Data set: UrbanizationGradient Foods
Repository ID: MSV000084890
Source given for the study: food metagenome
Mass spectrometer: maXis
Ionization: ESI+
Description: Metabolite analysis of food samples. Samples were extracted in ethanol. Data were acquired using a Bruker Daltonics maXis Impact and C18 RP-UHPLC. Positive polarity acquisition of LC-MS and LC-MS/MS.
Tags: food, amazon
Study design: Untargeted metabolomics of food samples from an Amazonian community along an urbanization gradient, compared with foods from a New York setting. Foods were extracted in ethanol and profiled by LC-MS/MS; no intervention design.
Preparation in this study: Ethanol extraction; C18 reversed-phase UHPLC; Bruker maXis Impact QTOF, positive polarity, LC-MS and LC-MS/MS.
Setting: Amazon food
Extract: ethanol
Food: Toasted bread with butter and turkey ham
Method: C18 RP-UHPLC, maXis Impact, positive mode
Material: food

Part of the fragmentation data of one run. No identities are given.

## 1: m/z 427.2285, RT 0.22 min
90.9762 100
158.9639 80
226.9518 25
305.1213 23
365.1048 21
285.0900 15
164.1066 15
96.9204 14
181.1327 13
154.0447 10
98.9195 9
425.1630 8
232.8943 8
80.9472 7

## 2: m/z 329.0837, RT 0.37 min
167.0309 100
329.0840 57
185.0418 11
168.0353 6
149.0215 6
171.0940 4
136.0611 4
86.0953 3
133.0134 2
147.0311 2
268.1278 2
175.0267 2
193.0434 2
167.0000 2

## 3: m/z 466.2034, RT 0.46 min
304.1500 100
466.2012 55
258.1073 34
170.0559 9
420.1559 6
259.1136 6
276.1236 6
305.1545 6
144.0678 4
275.1102 4
251.1252 3

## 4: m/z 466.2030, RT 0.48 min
304.1497 100
258.1082 43
466.2030 41
305.1540 20
286.1385 8
170.0560 7
184.0689 5
276.1177 5
259.1111 4
240.0997 4
287.1417 3
209.0721 3
268.1270 3
289.0916 3

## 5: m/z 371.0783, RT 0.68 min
283.0842 100
109.0744 21
98.9739 19
180.1115 19
187.0268 19
239.0938 17
205.0378 14
153.0659 12
284.0871 12
221.0811 8
170.0896 6
130.0343 6
224.1027 6
195.1011 6

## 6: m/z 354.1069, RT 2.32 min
195.0609 100
194.0552 10
185.0413 10
173.0266 8
182.0343 8
247.0480 7
127.0368 7
164.0230 6
187.0306 5
219.0128 4
149.0209 4
229.0350 4

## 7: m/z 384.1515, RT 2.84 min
178.0726 100
252.1091 46
253.1052 11
179.0712 10
140.0655 6
206.0653 6
313.2080 5

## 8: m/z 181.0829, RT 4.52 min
165.9772 100
122.0054 34
108.0023 33
138.9658 7
130.0393 7
166.9855 6
132.9980 3
102.0338 2
120.0444 1
164.9699 1

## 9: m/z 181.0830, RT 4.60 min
165.9772 100
122.0053 30
108.0020 28
130.0392 8
138.9659 7
166.9867 6
123.0788 6
132.9954 5
97.9691 3
102.0360 1
124.0833 1
79.0537 1
165.9495 1

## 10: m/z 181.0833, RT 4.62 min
165.9770 100
122.0045 46
108.0022 37
138.9661 13
123.0810 12
130.0405 9
166.9841 8
124.0827 4
132.9991 4
97.9673 3
140.9500 3
113.9633 3
102.0320 2
136.0837 2

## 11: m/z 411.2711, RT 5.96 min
411.2706 100
123.0417 19
181.0798 12
123.0793 9
209.0772 9
163.0722 8
237.1097 8
281.1711 7
251.0893 6
124.9951 6
279.1150 6
137.0538 6
223.0948 5
157.0186 5

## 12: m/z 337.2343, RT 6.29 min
337.2346 100
209.0744 14
181.0836 13
137.0927 11
123.0417 10
193.0814 10
335.2136 9
259.1283 8
157.0166 8
179.0662 8
335.1500 8
335.1925 7
149.0944 7
147.1137 6

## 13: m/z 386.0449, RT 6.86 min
386.0449 100
342.0168 29
220.0653 27
163.0336 21
175.0302 10
219.0583 9
176.0402 9
343.0231 8
149.0276 8
162.0360 6
205.0435 6
344.0176 5
189.0496 4
190.0557 4

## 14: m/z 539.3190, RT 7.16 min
539.3185 100
537.3400 35
123.0408 1
104.1077 1
278.1444 1
209.0781 1
181.0830 1
223.0942 1
295.1126 1
237.1081 1
265.1035 1
485.2573 1
295.1481 1
293.1373 1

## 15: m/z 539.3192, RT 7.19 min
537.3398 100
539.3200 64
485.2671 2
104.1081 2
313.2738 2
184.0717 1
123.0416 1
504.3419 1
339.2904 1
195.1007 1
137.0557 1
165.0883 1

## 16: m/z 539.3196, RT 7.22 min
537.3398 100
539.3203 99
123.0411 7
237.1095 5
295.1128 5
181.0832 4
209.0751 3
193.0827 3
179.1052 3
123.0821 3
137.0593 3
195.0982 3
251.1252 3
177.0857 3

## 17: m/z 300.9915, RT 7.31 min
165.9770 100
300.9915 77
166.9832 22
167.9727 6
268.0087 6
122.0026 4
130.0408 3
168.9783 2
97.0652 2
269.0192 2
198.0401 2
108.0050 2
99.0425 2
107.0871 2

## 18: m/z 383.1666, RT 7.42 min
310.3098 100
209.0786 93
121.0606 87
237.1089 78
123.0416 61
121.1005 58
197.0793 57
193.0820 55
268.2994 54
123.0803 48
225.0704 45
133.1027 44
251.1259 44
137.0569 42

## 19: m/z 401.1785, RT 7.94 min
399.3072 100
123.0406 12
197.0787 9
340.3573 8
123.0815 6
341.3576 6
237.1071 6
123.1156 5
133.1026 5
181.0825 5
95.0845 5
124.0478 4
139.0024 4
137.0591 3

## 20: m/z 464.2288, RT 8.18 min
167.9923 100
225.0443 26
299.0614 21
281.0507 19
223.0642 13
300.0642 10
169.9891 9
123.0410 7
109.0999 6
285.0085 6
301.0614 6
226.0463 6
446.2165 5
168.9959 5

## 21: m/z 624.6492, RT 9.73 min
622.0292 100
312.3261 92
313.3295 21
623.0322 20
540.0059 12
477.9906 5
558.0173 4
475.9955 3
393.9710 3
314.3317 3
455.9854 3
413.9773 2
331.9540 2
541.0093 1

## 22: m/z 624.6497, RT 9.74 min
622.0294 100
312.3261 38
623.0329 18
540.0068 12
313.3294 8
477.9897 5
558.0167 4
455.9875 3
475.9951 3
393.9710 3
413.9774 2
541.0110 2
415.9725 2
331.9552 2

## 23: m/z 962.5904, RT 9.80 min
962.5901 100
681.3459 7
683.3585 7
682.3564 3
684.3631 2
799.5325 1
347.0970 1
335.2589 1
197.0780 1
209.0785 1
455.2290 1
237.1083 1
425.2197 1
123.0397 1

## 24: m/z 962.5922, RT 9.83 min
962.5931 100
681.3459 9
683.3577 8
123.0410 3
682.3539 3
197.0779 3
799.5356 3
684.3589 2
211.0924 2
251.1258 2
137.0579 2
209.0763 2
413.1830 1
335.2601 1

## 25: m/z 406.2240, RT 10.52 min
167.9931 100
406.2234 56
169.9908 12
168.9957 9
166.9843 5
123.0415 4
123.1162 3
123.0793 3
237.1085 3
109.1018 3
177.0892 3
121.1036 2
404.2877 2
277.1442 2

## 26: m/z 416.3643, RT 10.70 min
151.0748 100
416.3647 38
150.0671 36
191.1069 24
152.0799 15
177.0909 8
123.0793 7
135.0802 5
205.1214 5
123.0412 4
122.0721 4
164.0813 4
137.0960 4
163.0752 4

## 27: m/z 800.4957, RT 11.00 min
167.9932 100
782.4911 21
800.4960 17
337.2753 13
783.4868 13
168.9961 10
169.9883 9
123.0411 7
279.2354 5
339.2900 5
784.4912 4
261.2240 4
137.0563 4
353.2735 4

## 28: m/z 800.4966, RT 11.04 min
167.9929 100
337.2728 28
339.2888 23
523.3243 23
521.3101 22
782.4794 22
783.4880 19
123.0415 17
800.4948 14
197.0789 11
209.0755 10
169.9892 9
601.5149 9
137.0561 9

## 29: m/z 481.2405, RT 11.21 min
479.2782 100
224.1175 34
123.0405 30
237.1111 29
181.0842 22
124.0851 21
225.1241 21
123.0810 20
235.1270 14
293.1347 14
295.1515 14
254.1532 14
251.1244 13
422.2078 13

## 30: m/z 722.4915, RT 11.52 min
551.3289 100
607.3915 92
495.2666 90
663.4535 65
552.3322 40
685.4365 38
608.3948 37
664.4570 30
496.2696 28
439.2040 16
609.3983 8
686.4407 8
553.3350 7
665.4615 7

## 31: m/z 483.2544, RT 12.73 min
209.0776 100
123.0410 97
237.1086 86
223.0916 70
235.1296 50
481.2455 46
181.0822 46
221.1133 39
137.0561 37
197.0789 36
195.0985 35
265.1039 34
295.1534 34
253.1032 34

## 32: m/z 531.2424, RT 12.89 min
123.0409 100
209.0784 71
197.0779 71
137.0563 58
267.1199 41
529.4532 37
237.1088 36
181.0821 34
195.0984 33
211.0940 33
283.1191 32
193.0827 28
255.1195 27
271.1136 26

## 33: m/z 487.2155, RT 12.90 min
209.0788 100
123.0410 75
197.0793 35
223.0943 31
181.0826 28
137.0561 27
267.1195 21
297.1282 20
210.0822 17
179.0658 17
237.1091 16
281.1361 15
211.0920 14
283.1127 13

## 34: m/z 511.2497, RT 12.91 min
123.0411 100
237.1087 68
181.0820 67
209.0783 67
267.1202 57
137.0560 55
193.0834 51
197.0764 50
179.0666 43
223.0929 41
195.0983 39
235.1290 39
251.1228 39
511.2472 37

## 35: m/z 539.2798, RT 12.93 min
123.0415 100
237.1088 72
223.0932 50
181.0830 48
193.0828 43
537.2533 40
539.2791 39
209.0779 38
295.1512 37
195.0969 33
293.1361 33
235.1299 32
137.0566 32
277.1421 31

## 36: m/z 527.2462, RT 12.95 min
209.0787 100
123.0412 80
223.0926 44
181.0838 41
137.0555 40
193.0813 37
195.0978 36
283.1149 35
267.1210 31
197.0784 31
237.1101 28
265.1407 28
251.0888 27
179.0666 26

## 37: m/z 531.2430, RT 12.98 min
123.0413 100
137.0575 53
209.0769 48
197.0783 46
211.0922 38
267.1196 37
181.0839 36
255.1194 34
179.0695 32
237.1100 30
529.4525 27
271.1143 27
251.1238 24
281.1334 23

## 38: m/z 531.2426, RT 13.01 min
123.0407 100
181.0823 61
197.0770 58
137.0567 56
209.0778 56
237.1071 36
193.0814 36
271.1167 34
255.1194 33
251.1230 32
179.0666 32
283.1119 31
529.2637 31
267.1178 30

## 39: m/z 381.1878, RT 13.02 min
209.0779 100
123.0404 92
381.1895 85
193.0828 73
223.0940 65
121.0620 56
195.0976 49
321.1345 48
179.0649 42
237.1093 35
137.0573 34
181.0824 33
179.1028 33
163.0719 32

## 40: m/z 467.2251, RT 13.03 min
123.0409 100
209.0785 87
237.1097 80
181.0821 60
465.2340 59
467.2230 40
223.0951 39
267.1187 38
193.0837 36
195.0991 35
121.0616 34
179.0673 34
221.1125 32
191.0673 28
